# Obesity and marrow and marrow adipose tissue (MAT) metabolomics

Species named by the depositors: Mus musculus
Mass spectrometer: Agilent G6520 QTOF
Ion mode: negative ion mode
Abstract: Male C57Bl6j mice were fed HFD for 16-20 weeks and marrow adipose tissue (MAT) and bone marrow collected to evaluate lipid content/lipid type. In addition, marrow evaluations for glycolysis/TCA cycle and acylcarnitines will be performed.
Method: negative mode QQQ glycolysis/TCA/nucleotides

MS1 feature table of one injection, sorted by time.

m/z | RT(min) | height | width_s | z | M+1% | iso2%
260.922 | 22.58 | 3.6e2 | 8 | - | - | -
134.046 | 22.59 | 4.3e2 | 8 | - | - | -
194.907 | 22.59 | 3.5e2 | 15 | - | - | -
788.065 | 22.61 | 6.0e2 | 12 | - | - | -
313.911 | 22.61 | 4.4e2 | 8 | - | - | -
275.023 | 22.61 | 3.7e2 | 9 | - | - | -
362.052 | 22.61 | 3.3e2 | 11 | - | - | -
401.522 | 22.63 | 8.2e2 | 11 | - | - | -
786.041 | 22.63 | 8.0e2 | 11 | - | - | -
371.868 | 22.63 | 6.3e2 | 11 | - | - | -
527.993 | 22.63 | 6.0e2 | 13 | - | - | -
515.286 | 22.63 | 4.0e2 | 6 | - | - | -
535.812 | 22.64 | 4.9e2 | 36 | - | - | -
456.831 | 22.66 | 6.1e2 | 21 | - | - | -
332.917 | 22.66 | 3.0e2 | 7 | - | - | -
810.123 | 22.69 | 7.7e2 | 6 | - | - | -
518.855 | 22.69 | 3.1e2 | 7 | - | - | -
404.556 | 22.71 | 8.2e2 | 5 | - | - | -
314.905 | 22.71 | 8.0e2 | 41 | - | - | -
832.071 | 22.71 | 4.4e2 | 9 | - | - | -
529.291 | 22.71 | 3.5e2 | 9 | - | - | -
449.296 | 22.71 | 3.1e2 | 7 | - | - | -
397.865 | 22.72 | 7.4e2 | 77 | - | - | -
314.908 | 22.74 | 6.6e2 | 22 | - | - | -
501.269 | 22.74 | 5.5e2 | 32 | - | - | -
291.087 | 22.74 | 4.5e2 | 11 | - | - | -
354.855 | 22.74 | 2.8e2 | 5 | - | - | -
513.298 | 22.76 | 5.4e2 | 27 | - | - | -
253.017 | 22.76 | 3.9e2 | 4 | - | - | -
473.274 | 22.76 | 3.8e2 | 12 | - | - | -
578.819 | 22.76 | 2.8e2 | 9 | - | - | -
130.991 | 22.77 | 3.6e2 | 17 | - | - | -
529.296 | 22.77 | 3.6e2 | 12 | - | - | -
505.280 | 22.79 | 7.5e2 | 46 | - | - | -
257.926 | 22.79 | 6.7e2 | 42 | - | - | -
504.296 | 22.79 | 6.6e2 | 26 | - | - | -
259.922 | 22.79 | 6.6e2 | 37 | - | - | -
365.887 | 22.79 | 6.0e2 | 9 | - | - | -
444.869 | 22.79 | 4.5e2 | 19 | - | - | -
256.238 | 22.79 | 4.5e2 | 8 | - | - | -
